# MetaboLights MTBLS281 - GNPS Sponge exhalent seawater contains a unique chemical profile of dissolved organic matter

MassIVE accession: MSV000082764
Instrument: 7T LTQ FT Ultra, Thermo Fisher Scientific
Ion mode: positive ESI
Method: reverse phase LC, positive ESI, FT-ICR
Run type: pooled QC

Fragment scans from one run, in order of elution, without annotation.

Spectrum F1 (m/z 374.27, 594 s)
Mass	RA %
156.102	11
188.069	100
189.131	19
329.110	6
330.186	9
338.198	7
339.320	6
356.179	46
357.078	28
358.119	10

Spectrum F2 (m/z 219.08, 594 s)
Mass	RA %
146.994	100
147.926	4
191.085	5
200.954	22

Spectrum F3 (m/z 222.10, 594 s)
Mass	RA %
116.156	5
148.149	40
162.177	7
163.182	5
164.156	11
178.052	7
178.988	11
192.237	6
203.987	100
205.152	8

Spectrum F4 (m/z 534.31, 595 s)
Mass	RA %
292.017	7
406.200	5
459.212	6
472.158	6
475.164	7
490.041	14
498.414	8
499.235	5
516.103	44
517.223	100

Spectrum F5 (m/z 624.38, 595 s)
Mass	RA %
498.246	12
532.208	12
542.046	11
570.912	50
580.291	20
584.406	9
588.008	23
588.541	9
606.185	100
607.218	18

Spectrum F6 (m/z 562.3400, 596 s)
Mass	RA %
264.923	17
516.411	25
517.244	39
518.339	23
527.053	31
530.269	15
540.409	21
544.155	100
545.142	79
553.420	17

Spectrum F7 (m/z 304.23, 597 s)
Mass	RA %
204.078	100
205.203	27
210.115	27
258.145	23
259.094	11
260.175	16
262.090	19
277.251	10
286.120	61
287.101	28

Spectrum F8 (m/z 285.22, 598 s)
Mass	RA %
224.138	100
239.069	9
239.980	7
249.010	5
267.081	93
268.087	11

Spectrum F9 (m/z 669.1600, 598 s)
Mass	RA %
252.022	13
408.406	12
565.814	13
624.237	20
625.237	29
637.978	15
650.347	54
651.221	100
652.089	10
659.799	37

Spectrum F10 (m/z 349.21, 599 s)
Mass	RA %
215.079	100
216.072	6
230.110	7
285.020	6
303.323	15
304.105	5
306.131	7
314.035	6
331.124	78
332.157	16

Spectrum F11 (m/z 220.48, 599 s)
Mass	RA %
124.100	8
165.126	6
177.917	9
179.137	7
188.180	6
192.044	16
193.131	7
202.056	100
203.115	52
204.073	14

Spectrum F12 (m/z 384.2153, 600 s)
Mass	RA %
140.087	7
227.062	6
338.137	12
339.193	5
348.109	17
352.187	6
356.050	7
366.142	100
367.082	27
374.944	7

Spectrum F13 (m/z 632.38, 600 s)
Mass	RA %
443.469	13
560.190	13
561.339	13
572.229	15
587.246	54
596.404	15
614.282	100
615.209	58
616.278	21
623.110	14

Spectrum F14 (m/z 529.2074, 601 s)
Mass	RA %
321.063	75
338.069	94
484.167	47
493.151	7
493.970	10
495.199	9
501.096	100
510.203	12
511.153	36
512.254	57

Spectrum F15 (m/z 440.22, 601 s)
Mass	RA %
220.133	28
334.151	19
378.222	100
379.175	34
396.149	29
405.040	19
410.152	47
421.205	18
422.107	75
423.112	37

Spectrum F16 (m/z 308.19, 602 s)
Mass	RA %
248.110	33
262.012	16
262.919	10
264.091	10
266.148	11
272.020	12
280.042	9
289.200	9
290.145	100
291.116	9

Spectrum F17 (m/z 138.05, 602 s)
Mass	RA %
70.076	18
96.014	100
96.869	12
109.980	9
120.075	54
121.120	14

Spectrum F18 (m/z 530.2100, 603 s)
Mass	RA %
321.135	61
322.016	32
338.098	100
339.042	58
484.108	36
485.152	41
501.248	58
502.176	78
512.072	90
513.133	66

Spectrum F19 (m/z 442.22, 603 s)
Mass	RA %
220.103	32
334.198	25
379.186	36
380.209	100
381.236	29
411.220	19
412.223	51
423.172	14
424.161	66
425.000	26

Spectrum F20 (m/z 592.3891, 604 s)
Mass	RA %
221.015	4
265.045	5
459.303	7
503.267	5
547.171	100
574.021	16
575.146	10

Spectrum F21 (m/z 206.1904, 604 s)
Mass	RA %
121.023	10
135.028	7
147.117	7
149.942	8
163.017	10
164.043	59
177.124	8
178.077	12
188.071	31
191.079	100

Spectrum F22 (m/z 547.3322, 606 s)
Mass	RA %
177.170	22
221.117	27
265.096	32
308.955	21
353.139	29
441.203	24
459.096	34
503.166	75
529.154	100
530.256	36

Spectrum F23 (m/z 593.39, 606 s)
Mass	RA %
309.070	6
353.297	5
442.256	4
529.084	4
530.172	5
547.173	100
548.197	100
575.128	28
576.088	16
577.237	6

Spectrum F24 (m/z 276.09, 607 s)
Mass	RA %
118.905	16
190.211	8
192.118	10
229.957	13
230.851	9
234.027	86
240.072	12
257.200	11
258.099	100
259.059	9

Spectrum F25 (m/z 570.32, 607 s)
Mass	RA %
508.393	7
509.147	7
516.986	6
525.286	6
526.248	19
527.169	7
534.231	8
535.156	11
552.145	100
553.089	31

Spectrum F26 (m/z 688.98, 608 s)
Mass	RA %
598.905	15
600.816	14
609.389	15
626.383	19
636.686	31
643.984	32
653.197	70
666.637	15
670.001	100
671.194	54

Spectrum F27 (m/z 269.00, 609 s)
Mass	RA %
95.123	7
123.094	12
140.927	100
180.047	4
210.151	4
222.153	7
251.061	32

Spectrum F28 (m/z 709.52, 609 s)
Mass	RA %
610.354	20
620.304	12
664.130	17
665.347	32
674.227	26
684.162	13
690.838	33
691.385	100
692.002	20
697.569	15

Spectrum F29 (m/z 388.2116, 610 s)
Mass	RA %
159.096	18
190.167	32
258.138	38
271.231	47
289.273	8
326.174	8
344.112	100
346.149	15
360.162	15
370.181	45

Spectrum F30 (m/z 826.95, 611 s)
Mass	RA %
586.043	16
669.968	24
727.868	24
736.116	23
765.236	21
782.154	18
783.267	30
795.745	22
808.448	100
809.241	21

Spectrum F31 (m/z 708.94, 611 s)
Mass	RA %
408.174	10
566.028	13
621.562	11
655.089	14
665.307	21
672.268	14
690.288	38
691.211	100
699.734	11
700.235	13

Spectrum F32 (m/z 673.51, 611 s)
Mass	RA %
509.266	11
610.189	12
611.295	9
622.162	10
630.319	17
632.164	10
637.240	25
655.308	100
656.469	28
657.648	12

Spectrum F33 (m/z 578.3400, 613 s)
Mass	RA %
458.427	7
488.540	8
502.861	7
533.177	7
534.590	8
543.021	19
559.641	10
560.280	61
561.215	100
569.289	8

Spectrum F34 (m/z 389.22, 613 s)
Mass	RA %
259.115	20
272.115	26
343.317	11
345.262	53
346.093	9
353.207	10
360.206	9
361.225	11
371.068	100
372.125	29

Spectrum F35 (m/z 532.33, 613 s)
Mass	RA %
370.232	17
453.157	9
470.371	17
485.883	9
488.403	43
489.428	10
496.234	13
497.116	16
514.197	100
515.293	42

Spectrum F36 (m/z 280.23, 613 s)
Mass	RA %
108.961	5
127.923	6
130.122	100
150.972	50
220.105	5
234.062	8
237.850	6
262.117	66
263.097	7
280.231	19

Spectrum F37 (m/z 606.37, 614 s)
Mass	RA %
420.859	13
503.780	8
508.284	11
561.073	65
562.003	11
562.844	12
570.228	11
570.997	8
588.218	100
589.306	46

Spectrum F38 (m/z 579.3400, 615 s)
Mass	RA %
516.271	11
517.216	7
518.171	7
533.315	6
535.310	12
543.817	10
561.193	100
561.870	23
562.385	16
569.383	9

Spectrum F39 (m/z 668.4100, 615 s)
Mass	RA %
484.128	19
608.212	17
615.182	44
624.274	25
633.202	26
645.855	18
650.225	100
650.971	60
652.103	18
659.002	31

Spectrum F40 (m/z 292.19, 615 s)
Mass	RA %
172.187	10
218.050	8
245.255	8
246.149	12
247.212	6
247.982	7
256.149	81
257.169	9
274.112	100
274.990	14

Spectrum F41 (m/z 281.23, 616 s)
Mass	RA %
130.058	83
131.149	62
150.956	13
152.030	23
221.230	12
227.173	11
235.174	20
245.211	13
262.976	100
264.052	10

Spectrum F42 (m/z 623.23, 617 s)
Mass	RA %
395.357	13
513.308	12
561.104	17
562.563	14
579.368	29
587.250	36
604.255	16
605.091	100
606.241	20
614.273	23

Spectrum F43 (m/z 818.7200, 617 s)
Mass	RA %
489.175	28
548.166	30
656.054	28
756.177	48
757.424	29
765.158	24
774.303	100
782.649	26
800.226	91
801.143	69

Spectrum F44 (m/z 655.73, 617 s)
Mass	RA %
402.401	15
512.949	18
565.130	19
601.227	13
615.356	15
619.113	21
620.298	21
637.155	100
638.223	97
646.232	12

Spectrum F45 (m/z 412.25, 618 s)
Mass	RA %
349.189	48
366.108	11
366.944	52
368.092	42
369.098	20
376.208	21
380.453	9
390.188	11
394.059	100
394.873	64

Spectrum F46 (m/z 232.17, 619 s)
Mass	RA %
172.110	9
174.084	100
213.961	18

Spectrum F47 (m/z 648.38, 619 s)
Mass	RA %
510.909	7
568.867	9
588.330	7
605.127	11
612.245	9
621.227	11
625.813	8
630.087	76
631.176	100
632.186	8

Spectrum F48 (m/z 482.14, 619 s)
Mass	RA %
419.181	10
420.230	15
436.036	17
437.388	19
438.287	20
446.098	34
446.917	14
463.107	100
464.061	97
464.877	50

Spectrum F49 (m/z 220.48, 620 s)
Mass	RA %
134.032	10
160.024	22
174.044	19
175.156	22
178.040	18
179.203	10
188.150	15
192.190	30
202.059	100
203.056	63

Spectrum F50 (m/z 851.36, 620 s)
Mass	RA %
392.428	11
413.953	8
508.118	16
665.464	26
703.309	11
761.233	19
784.994	10
807.650	11
814.704	13
832.970	100

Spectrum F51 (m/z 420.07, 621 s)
Mass	RA %
290.132	10
374.141	12
374.994	10
376.339	33
384.254	16
400.813	11
401.355	74
402.160	100
403.040	15
411.126	11

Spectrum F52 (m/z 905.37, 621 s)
Mass	RA %
469.215	13
704.034	16
734.635	21
780.612	27
833.364	28
844.092	25
846.380	21
857.174	19
869.342	28
887.091	100

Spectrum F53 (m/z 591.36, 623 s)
Mass	RA %
177.037	26
221.014	26
309.087	25
519.727	14
527.877	14
547.278	31
556.247	15
573.128	100
573.869	16
574.418	13

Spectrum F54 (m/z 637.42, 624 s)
Mass	RA %
265.250	6
548.438	6
590.766	7
591.336	36
592.239	100
593.342	7
604.894	6
619.190	41
620.188	11
628.061	10

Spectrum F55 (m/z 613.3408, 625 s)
Mass	RA %
300.993	12
468.727	23
484.325	12
570.484	27
595.751	12
596.307	100
597.095	46
600.561	12
604.737	19
605.392	16

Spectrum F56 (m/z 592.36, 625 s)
Mass	RA %
221.168	11
264.842	15
309.027	11
503.213	28
504.421	14
512.202	10
548.274	16
557.162	11
574.152	100
575.187	89

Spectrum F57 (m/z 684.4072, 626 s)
Mass	RA %
227.171	15
323.303	5
454.434	20
553.265	6
570.135	43
640.497	6
648.284	6
666.304	100
667.338	8

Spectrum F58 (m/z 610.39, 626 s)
Mass	RA %
549.323	5
566.350	4
567.463	4
574.129	18
576.333	4
592.137	54
593.194	100
601.497	4

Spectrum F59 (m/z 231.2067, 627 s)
Mass	RA %
88.951	6
143.091	5
170.114	35
199.157	100
203.121	4
212.963	23

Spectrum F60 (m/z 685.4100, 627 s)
Mass	RA %
227.115	18
241.244	8
454.212	22
454.725	9
534.235	7
570.168	56
571.443	9
648.785	16
666.374	100
667.300	83

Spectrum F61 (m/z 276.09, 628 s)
Mass	RA %
188.110	10
206.130	11
216.099	22
217.146	15
230.157	19
232.116	22
234.100	56
257.046	31
258.053	100
259.238	17

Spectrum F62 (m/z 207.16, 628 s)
Mass	RA %
72.931	19
117.002	7
131.001	100
147.031	4
160.994	6
165.201	4
175.161	6
188.963	75

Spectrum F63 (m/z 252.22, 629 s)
Mass	RA %
176.210	8
206.198	8
207.062	100
224.109	8
234.130	60
235.251	17

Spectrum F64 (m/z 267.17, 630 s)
Mass	RA %
127.009	92
183.234	5
206.089	5
207.095	11
221.027	24
230.979	11
234.958	6
238.288	4
249.092	100

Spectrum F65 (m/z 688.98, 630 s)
Mass	RA %
389.358	7
458.222	7
520.292	11
643.064	11
644.098	10
646.719	14
652.129	18
653.108	11
670.059	100
671.068	66

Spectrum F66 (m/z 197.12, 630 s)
Mass	RA %
135.014	40
161.023	21
179.047	100

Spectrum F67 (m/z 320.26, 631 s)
Mass	RA %
121.033	16
149.054	11
192.223	13
260.961	9
274.331	20
274.995	10
276.232	19
302.149	100
303.132	11
320.257	60

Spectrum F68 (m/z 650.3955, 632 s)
Mass	RA %
366.878	25
503.305	27
543.184	34
604.620	28
605.228	66
605.731	24
614.112	62
632.013	100
633.221	56
640.607	35

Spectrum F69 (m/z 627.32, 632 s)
Mass	RA %
569.316	100
570.344	25
580.902	5
583.250	5
590.981	9
604.814	4
608.788	10
609.366	25
610.279	12

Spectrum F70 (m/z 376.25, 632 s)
Mass	RA %
204.126	14
234.247	35
316.253	10
330.145	18
331.144	9
332.157	13
340.937	9
357.024	14
358.170	100
359.098	40

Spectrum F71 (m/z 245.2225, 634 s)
Mass	RA %
128.017	7
160.036	35
227.086	15
228.123	100

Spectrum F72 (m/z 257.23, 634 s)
Mass	RA %
114.975	5
197.182	18
198.102	13
215.030	6
238.987	9
240.171	100

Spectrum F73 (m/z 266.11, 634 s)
Mass	RA %
181.974	93
220.268	9
231.177	8
248.061	100
248.960	7

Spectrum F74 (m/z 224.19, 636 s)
Mass	RA %
163.200	8
164.117	17
168.211	10
177.952	14
179.099	13
181.990	18
190.037	8
196.005	10
206.042	100
207.036	84

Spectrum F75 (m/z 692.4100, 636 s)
Mass	RA %
542.565	13
629.389	13
639.346	12
648.241	15
656.161	16
656.834	16
674.229	89
675.112	100
680.759	11
682.625	17

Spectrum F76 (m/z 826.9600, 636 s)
Mass	RA %
694.206	42
764.340	48
765.449	22
776.075	21
783.283	55
791.369	22
791.969	43
808.235	100
810.083	21
817.921	60

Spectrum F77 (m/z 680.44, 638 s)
Mass	RA %
414.693	4
490.454	6
591.306	14
599.333	4
634.150	9
635.267	100
636.292	8
662.136	42
663.274	10
671.864	4

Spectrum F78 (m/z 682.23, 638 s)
Mass	RA %
620.386	13
636.085	100
637.351	38
638.390	25
646.022	29
649.980	14
663.226	55
664.334	35
672.636	11
673.387	16

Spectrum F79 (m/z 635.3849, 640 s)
Mass	RA %
309.173	12
353.193	18
374.023	10
573.983	9
590.776	12
599.150	10
604.217	11
617.084	100
618.041	31
625.669	19

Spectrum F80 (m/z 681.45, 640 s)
Mass	RA %
221.184	6
309.024	5
397.184	6
547.219	9
591.115	8
592.364	8
635.174	100
636.235	42
663.216	10
664.111	11

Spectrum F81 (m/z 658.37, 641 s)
Mass	RA %
543.236	7
555.689	6
596.347	7
604.146	10
614.380	12
622.036	21
632.756	8
640.136	100
641.069	35
641.642	6

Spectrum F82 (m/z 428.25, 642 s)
Mass	RA %
190.839	4
269.130	4
365.104	5
368.092	5
384.228	6
392.057	6
393.143	21
409.968	66
411.038	100
419.752	8

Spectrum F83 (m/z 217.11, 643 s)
Mass	RA %
82.995	4
110.958	13
154.927	100
173.041	69
199.030	43

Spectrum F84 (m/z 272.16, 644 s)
Mass	RA %
226.081	5
236.171	10
254.130	100
272.158	11

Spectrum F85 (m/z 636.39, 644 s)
Mass	RA %
275.751	19
448.130	13
546.170	13
572.446	12
592.372	44
600.102	26
605.123	13
618.320	100
619.217	45
627.577	18

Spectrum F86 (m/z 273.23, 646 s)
Mass	RA %
127.950	48
182.096	10
214.154	31
224.253	4
226.983	5
229.027	13
237.073	10
244.926	6
255.076	100
256.167	17

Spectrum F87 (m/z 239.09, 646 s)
Mass	RA %
124.136	4
178.979	5
193.047	4
194.975	12
203.140	5
207.090	7
218.886	5
220.193	4
221.095	100
222.271	7

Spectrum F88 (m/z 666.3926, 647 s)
Mass	RA %
396.948	8
489.155	6
512.283	7
594.046	8
604.458	6
630.230	7
631.302	21
648.165	51
649.188	100
654.328	12

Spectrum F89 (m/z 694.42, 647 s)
Mass	RA %
536.224	12
619.622	13
631.919	14
640.620	15
646.148	11
649.379	36
650.219	32
676.242	100
677.121	34
685.330	22

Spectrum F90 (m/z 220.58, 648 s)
Mass	RA %
119.038	12
147.914	8
160.055	17
175.147	18
177.055	11
179.177	8
192.223	25
193.223	26
202.081	100
203.171	91

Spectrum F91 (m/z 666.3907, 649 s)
Mass	RA %
369.415	9
587.268	18
623.232	32
631.081	17
631.978	16
632.537	21
636.740	11
649.098	79
650.224	100
652.732	15

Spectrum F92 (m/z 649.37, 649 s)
Mass	RA %
433.432	27
464.854	28
484.123	22
605.481	22
613.235	25
617.370	26
631.060	100
631.934	43
639.533	21
640.074	25

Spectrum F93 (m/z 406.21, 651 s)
Mass	RA %
308.210	23
344.343	13
352.281	16
362.261	13
370.236	22
376.179	83
377.265	17
388.147	100
389.142	18
406.216	58

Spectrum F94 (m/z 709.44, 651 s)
Mass	RA %
412.157	12
527.095	14
536.230	18
609.139	10
646.498	17
665.069	21
691.084	100
692.350	31
700.123	15
701.347	14

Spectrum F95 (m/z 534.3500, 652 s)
Mass	RA %
190.919	9
274.004	6
278.747	9
280.271	7
490.507	7
498.890	11
515.605	21
516.167	100
517.103	94
525.122	11

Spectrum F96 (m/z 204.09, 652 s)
Mass	RA %
109.987	7
126.070	32
159.102	13
159.974	14
162.085	11
162.992	10
167.851	38
176.020	32
186.096	100
186.917	56

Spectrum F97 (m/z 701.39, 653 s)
Mass	RA %
307.096	11
457.180	18
477.180	10
551.562	9
665.259	18
682.454	16
683.176	100
684.276	33
691.899	22
692.602	11

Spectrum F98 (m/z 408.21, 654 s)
Mass	RA %
228.257	4
346.275	7
364.181	8
372.257	12
376.219	6
378.213	10
389.303	6
390.153	100
391.200	23
399.212	6

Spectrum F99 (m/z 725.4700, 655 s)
Mass	RA %
586.884	13
592.171	10
636.143	14
679.142	23
680.223	100
681.317	35
693.124	12
706.726	11
707.226	58
708.516	16

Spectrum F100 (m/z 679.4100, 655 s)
Mass	RA %
309.112	23
493.924	29
617.250	30
635.458	31
652.569	55
660.931	100
661.491	50
662.381	32
670.271	23
670.980	21

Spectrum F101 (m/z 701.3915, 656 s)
Mass	RA %
521.087	9
570.804	9
596.296	10
622.286	15
658.341	22
666.610	16
683.489	11
684.229	100
685.126	17
689.977	8

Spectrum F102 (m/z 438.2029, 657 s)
Mass	RA %
260.130	10
340.174	17
376.157	100
377.146	16
394.270	4
420.159	13
421.088	6

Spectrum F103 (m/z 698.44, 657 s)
Mass	RA %
593.168	12
601.053	8
616.366	4
662.204	12
680.206	58
681.232	100
689.188	4

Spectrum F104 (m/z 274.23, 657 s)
Mass	RA %
113.965	22
114.991	14
160.858	8
183.212	28
210.123	7
214.016	15
215.147	100
229.244	7
256.077	53
257.139	34

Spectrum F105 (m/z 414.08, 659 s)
Mass	RA %
186.187	8
226.068	8
268.020	96
286.211	21
354.052	10
370.125	9
379.108	11
395.264	19
396.071	100
397.265	13

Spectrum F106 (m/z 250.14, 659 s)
Mass	RA %
138.091	49
190.113	5
204.187	21
206.079	68
206.959	8
208.083	7
221.967	5
232.132	100
233.093	13

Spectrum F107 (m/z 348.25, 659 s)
Mass	RA %
277.182	28
286.181	9
302.174	14
303.138	11
303.984	23
306.197	6
312.246	13
330.135	100
331.120	38
340.165	29

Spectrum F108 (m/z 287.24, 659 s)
Mass	RA %
124.974	14
142.009	100
214.213	10
257.283	4
269.067	14
270.017	9

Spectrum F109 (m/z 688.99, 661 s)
Mass	RA %
452.688	14
597.222	16
645.397	17
653.250	20
670.209	80
671.154	100
671.766	21
672.665	15
673.640	15
681.192	17

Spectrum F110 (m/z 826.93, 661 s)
Mass	RA %
699.349	47
736.396	40
764.929	20
773.221	25
782.476	27
783.150	26
790.801	23
795.157	31
808.245	78
809.025	100

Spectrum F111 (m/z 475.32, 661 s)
Mass	RA %
292.329	9
386.467	9
430.459	10
432.160	15
438.984	12
447.419	16
456.341	24
457.103	93
458.098	41
475.321	100

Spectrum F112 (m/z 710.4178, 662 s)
Mass	RA %
367.026	11
560.834	10
630.329	8
666.490	9
675.124	17
692.085	61
692.762	25
693.353	100
695.150	11
701.444	10

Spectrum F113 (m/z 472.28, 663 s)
Mass	RA %
408.930	5
419.190	5
427.690	4
429.212	8
436.268	8
437.211	20
450.501	5
453.041	5
454.078	44
455.053	100

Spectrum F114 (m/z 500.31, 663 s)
Mass	RA %
195.079	14
239.267	15
305.214	19
349.164	66
437.340	41
438.355	13
455.103	100
464.313	23
482.292	80
483.013	22

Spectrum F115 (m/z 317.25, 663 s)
Mass	RA %
115.999	14
128.136	9
130.100	7
157.935	100
160.137	7
251.189	11
257.184	40
258.318	10
287.307	9
299.133	42

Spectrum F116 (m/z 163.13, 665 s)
Mass	RA %
88.892	41
100.984	6
106.960	100
132.966	11
145.061	8

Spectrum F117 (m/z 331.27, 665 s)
Mass	RA %
251.147	10
257.170	39
271.249	13
275.289	16
283.330	9
286.206	12
287.096	10
295.078	9
313.055	100
314.064	50

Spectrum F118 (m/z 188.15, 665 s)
Mass	RA %
102.052	12
125.953	15
140.089	11
141.965	18
142.971	11
144.018	12
166.915	21
170.007	62
171.105	100
188.152	26
